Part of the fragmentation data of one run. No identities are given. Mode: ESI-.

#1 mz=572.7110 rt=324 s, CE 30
mz,intensity
374.778,100
430.742,50
376.799,41
376.772,12
336.799,7

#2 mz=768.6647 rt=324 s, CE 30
mz,intensity
572.733,100
608.683,64
528.726,60
546.677,37

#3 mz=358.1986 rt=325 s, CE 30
mz,intensity
116.074,100
358.204,59

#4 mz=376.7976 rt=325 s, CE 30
mz,intensity
236.864,100
238.860,71
182.917,45
59.014,23
270.850,7

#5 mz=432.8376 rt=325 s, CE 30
mz,intensity
236.859,100
238.852,15
308.809,15
270.848,13
376.785,9
346.170,9
59.014,4

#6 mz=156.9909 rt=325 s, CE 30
mz,intensity
59.015,100

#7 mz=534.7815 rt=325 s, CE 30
mz,intensity
374.777,100
236.861,31
392.766,22
240.958,18
338.934,12
336.804,12
392.734,8
142.983,7
338.865,6
410.754,5
338.827,5

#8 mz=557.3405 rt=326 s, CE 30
mz,intensity
557.339,100
513.316,84
334.838,48
236.862,31
352.863,25
513.290,16
333.962,13
116.958,11
432.806,7
456.290,6

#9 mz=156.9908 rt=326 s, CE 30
mz,intensity
59.015,100

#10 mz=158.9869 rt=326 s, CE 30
mz,intensity
59.014,100
60.993,14

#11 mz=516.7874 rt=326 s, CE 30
mz,intensity
320.835,100
320.821,16
236.856,9
276.848,5
240.863,5

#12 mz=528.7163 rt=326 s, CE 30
mz,intensity
374.782,100
512.696,18
236.857,15
368.844,11
160.946,8
156.992,5
114.984,4

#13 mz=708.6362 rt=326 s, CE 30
mz,intensity
512.688,100
652.610,13

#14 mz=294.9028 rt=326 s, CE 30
mz,intensity
59.014,100
188.907,41
60.994,14
132.941,14
98.954,13
94.977,9

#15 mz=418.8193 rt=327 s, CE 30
mz,intensity
320.835,100
220.892,83
182.917,63
236.860,57
320.847,17
256.853,15

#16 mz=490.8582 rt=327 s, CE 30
mz,intensity
156.989,100
294.898,84
59.016,58
366.846,42
336.830,16
294.915,15

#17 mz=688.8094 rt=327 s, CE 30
mz,intensity
392.879,100
448.844,74
394.851,52
432.816,46
294.903,38
350.886,33
156.995,30
448.876,28
394.819,26
394.878,26
296.919,15
350.864,8

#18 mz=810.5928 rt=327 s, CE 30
mz,intensity
650.589,100
612.646,47
748.565,37
668.638,25
650.607,24
570.639,23
686.572,15
614.639,14
614.768,14
650.619,12
650.654,10
642.675,10
156.988,7
516.786,4
516.681,4

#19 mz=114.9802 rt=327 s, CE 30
mz,intensity
59.015,100
75.964,9

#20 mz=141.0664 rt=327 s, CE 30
mz,intensity
59.015,100

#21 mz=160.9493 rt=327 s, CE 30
mz,intensity
60.994,100
59.014,14
72.969,12

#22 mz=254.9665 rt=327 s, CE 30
mz,intensity
59.014,100

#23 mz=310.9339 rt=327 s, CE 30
mz,intensity
59.015,100

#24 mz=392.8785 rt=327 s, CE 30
mz,intensity
59.015,100
156.993,30
238.859,19
236.861,13
238.876,6
268.873,5
60.996,4

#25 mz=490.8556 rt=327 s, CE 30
mz,intensity
59.013,100
156.990,86
366.847,55
294.899,29
238.860,27
336.795,10
236.849,9

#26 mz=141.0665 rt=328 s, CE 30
mz,intensity
59.014,100

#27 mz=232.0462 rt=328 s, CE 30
mz,intensity
41.999,100
115.004,83

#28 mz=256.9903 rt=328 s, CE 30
mz,intensity
59.014,100
114.980,8
60.994,8

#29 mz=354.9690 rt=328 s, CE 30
mz,intensity
59.014,100
156.992,21
158.963,17
114.981,10
159.013,8

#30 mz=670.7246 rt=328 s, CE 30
mz,intensity
430.745,100
374.755,53
474.758,52
474.740,41
510.724,23
472.748,7

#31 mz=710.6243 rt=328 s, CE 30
mz,intensity
568.662,100
512.691,95
512.716,76
658.778,65
568.626,60
512.668,57
514.701,29

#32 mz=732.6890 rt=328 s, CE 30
mz,intensity
528.721,100
546.686,38
474.755,35
572.728,31
430.732,20
510.729,15
374.784,6

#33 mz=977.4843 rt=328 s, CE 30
mz,intensity
977.478,100
721.257,8
721.225,4

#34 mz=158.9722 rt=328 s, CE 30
mz,intensity
59.015,100
60.994,20

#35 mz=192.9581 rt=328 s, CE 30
mz,intensity
76.970,100
94.978,27
59.016,22

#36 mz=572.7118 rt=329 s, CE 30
mz,intensity
376.771,100
374.804,50
430.747,43
374.759,10
374.781,10

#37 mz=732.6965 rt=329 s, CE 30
mz,intensity
528.706,100
430.753,75
528.745,67
572.685,52
472.746,32

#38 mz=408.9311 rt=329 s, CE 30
mz,intensity
59.015,100
156.987,59

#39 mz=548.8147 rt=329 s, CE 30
mz,intensity
254.873,100
156.990,59
160.948,40
116.963,8
59.012,6

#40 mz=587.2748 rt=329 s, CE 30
mz,intensity
557.260,100
89.021,60
131.039,48
328.899,38

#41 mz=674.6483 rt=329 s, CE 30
mz,intensity
512.686,100
514.694,45
568.660,17
612.619,17
568.641,16
416.849,11
630.646,11
612.646,10
532.681,8
380.882,7
476.729,5
532.739,4
514.669,4

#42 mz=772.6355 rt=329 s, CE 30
mz,intensity
514.687,100
612.656,96
512.682,95
612.629,82
610.666,64
568.658,59
648.634,55
710.657,46
666.643,44
666.605,25
568.626,23
630.785,16
576.833,15
612.695,11
156.983,5
532.688,5

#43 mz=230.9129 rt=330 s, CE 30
mz,intensity
59.017,100

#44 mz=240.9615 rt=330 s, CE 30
mz,intensity
98.995,100
142.982,55
59.013,52

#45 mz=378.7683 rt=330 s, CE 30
mz,intensity
182.921,100
59.015,12
240.859,8

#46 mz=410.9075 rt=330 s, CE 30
mz,intensity
117.012,100

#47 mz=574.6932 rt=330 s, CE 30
mz,intensity
512.684,100
374.774,95
476.741,91
512.709,56
280.899,37
376.770,29
432.725,20
374.798,19
376.789,10

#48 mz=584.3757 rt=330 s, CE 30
mz,intensity
584.380,100
85.070,7

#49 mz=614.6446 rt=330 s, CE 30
mz,intensity
514.716,100
514.679,59
418.799,49
512.702,45
614.639,40
514.663,18

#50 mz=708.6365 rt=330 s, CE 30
mz,intensity
512.693,100
512.714,25

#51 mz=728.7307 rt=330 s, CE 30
mz,intensity
604.701,100
506.736,23

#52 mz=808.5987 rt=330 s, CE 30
mz,intensity
610.656,100
666.637,42
610.692,40

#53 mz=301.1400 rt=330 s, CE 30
mz,intensity
238.862,100
98.948,61
59.015,55
242.859,30
201.026,28
203.023,25
239.992,25
200.889,23
244.118,20
240.920,20
102.974,16
161.063,16
60.992,15
240.282,15
100.950,13
211.113,9
182.915,9
245.072,5

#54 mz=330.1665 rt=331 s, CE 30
mz,intensity
183.124,100
141.104,44
116.076,16
152.073,15
124.074,14
153.135,13
126.062,12
197.136,12
295.122,11
215.142,6
207.143,6
41.999,6

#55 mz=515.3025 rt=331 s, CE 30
mz,intensity
483.199,100
485.296,53
497.285,41
174.990,24
285.205,20
116.956,13
440.208,13

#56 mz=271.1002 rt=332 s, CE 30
mz,intensity
138.067,100

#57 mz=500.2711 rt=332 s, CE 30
mz,intensity
376.767,100
338.834,76
326.168,74
500.273,69
238.856,32

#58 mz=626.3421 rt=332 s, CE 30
mz,intensity
626.350,100
430.746,7

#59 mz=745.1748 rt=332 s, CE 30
mz,intensity
587.181,100
625.130,5

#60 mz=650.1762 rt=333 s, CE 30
mz,intensity
61.989,100
590.183,26
590.208,23
589.190,18
512.692,5
446.851,5

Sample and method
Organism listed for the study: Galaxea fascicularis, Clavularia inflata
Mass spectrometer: ABI Sciex 6600 TripleTOF
Method: HILIC, negative mode
Treatment: control (27 °C)
Material: whole coral holobiont
Time: 72 h
Sample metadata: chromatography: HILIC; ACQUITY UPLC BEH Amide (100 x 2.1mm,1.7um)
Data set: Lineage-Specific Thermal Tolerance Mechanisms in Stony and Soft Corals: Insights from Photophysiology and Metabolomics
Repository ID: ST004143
